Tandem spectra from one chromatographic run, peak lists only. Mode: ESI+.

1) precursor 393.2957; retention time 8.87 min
> 122.073 [8]
> 149.041 [9]
> 167.066 [8]
> 181.089 [9]
> 193.087 [10]
> 237.116 [9]
> 331.178 [14]
> 349.277 [9]
> 377.297 [9]
> 393.298 [100]

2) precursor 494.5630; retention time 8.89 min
> 165.089 [12]
> 192.111 [10]
> 223.130 [11]
> 235.131 [11]
> 279.155 [19]
> 324.190 [13]
> 337.228 [11]
> 391.239 [17]
> 451.276 [12]
> 494.567 [100]

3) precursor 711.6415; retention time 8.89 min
> 185.117 [12]
> 226.953 [16]
> 323.153 [12]
> 350.141 [12]
> 362.936 [12]
> 367.319 [100]
> 368.321 [20]
> 421.218 [14]
> 450.247 [12]
> 709.444 [15]

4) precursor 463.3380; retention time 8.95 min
> 166.061 [61]
> 181.083 [48]
> 197.077 [65]
> 204.110 [54]
> 235.132 [42]
> 251.126 [100]
> 303.198 [58]
> 307.188 [82]
> 351.174 [43]
> 463.335 [49]

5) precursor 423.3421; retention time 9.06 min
> 169.086 [8]
> 207.099 [16]
> 209.114 [14]
> 222.130 [8]
> 288.923 [22]
> 313.209 [9]
> 323.223 [12]
> 407.254 [8]
> 421.295 [14]
> 423.344 [100]

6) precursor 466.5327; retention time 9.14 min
> 179.098 [4]
> 225.138 [5]
> 235.128 [5]
> 251.129 [6]
> 281.133 [6]
> 306.221 [7]
> 307.191 [6]
> 350.386 [5]
> 452.779 [5]
> 466.535 [100]

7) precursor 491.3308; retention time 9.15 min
> 167.071 [72]
> 223.133 [84]
> 249.149 [85]
> 263.155 [49]
> 266.147 [49]
> 288.919 [77]
> 323.180 [69]
> 364.225 [100]
> 365.225 [55]
> 489.329 [54]

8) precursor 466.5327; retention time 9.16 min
> 197.077 [19]
> 207.099 [7]
> 237.145 [6]
> 253.141 [6]
> 263.159 [6]
> 271.133 [5]
> 297.162 [7]
> 330.834 [6]
> 347.250 [6]
> 466.534 [100]

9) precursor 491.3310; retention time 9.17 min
> 193.084 [38]
> 209.124 [39]
> 219.101 [57]
> 223.128 [38]
> 234.157 [100]
> 263.162 [42]
> 288.924 [38]
> 323.183 [54]
> 363.210 [80]
> 489.307 [45]

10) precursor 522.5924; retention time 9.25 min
> 162.944 [10]
> 167.069 [11]
> 209.153 [12]
> 267.150 [11]
> 329.199 [12]
> 349.238 [14]
> 351.176 [11]
> 353.189 [14]
> 519.348 [11]
> 522.595 [100]

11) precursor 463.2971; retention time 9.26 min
> 181.088 [56]
> 191.154 [55]
> 203.097 [55]
> 206.134 [52]
> 226.955 [60]
> 228.098 [61]
> 249.111 [100]
> 333.206 [69]
> 347.153 [51]
> 363.228 [89]

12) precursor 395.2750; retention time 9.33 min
> 122.071 [16]
> 147.078 [7]
> 195.102 [13]
> 236.175 [26]
> 251.163 [15]
> 263.124 [8]
> 335.256 [100]
> 335.313 [9]
> 336.261 [24]
> 395.276 [17]

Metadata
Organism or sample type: Cyanobacteria
Instrument: maXis
Study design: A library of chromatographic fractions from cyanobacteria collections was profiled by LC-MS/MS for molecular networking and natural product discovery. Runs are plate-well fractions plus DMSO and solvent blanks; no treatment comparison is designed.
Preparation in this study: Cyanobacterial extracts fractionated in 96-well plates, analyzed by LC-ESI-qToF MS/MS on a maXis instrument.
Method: LC-ESI-qToF MS/MS, maXis
Title: Cyanobacteria
Accession: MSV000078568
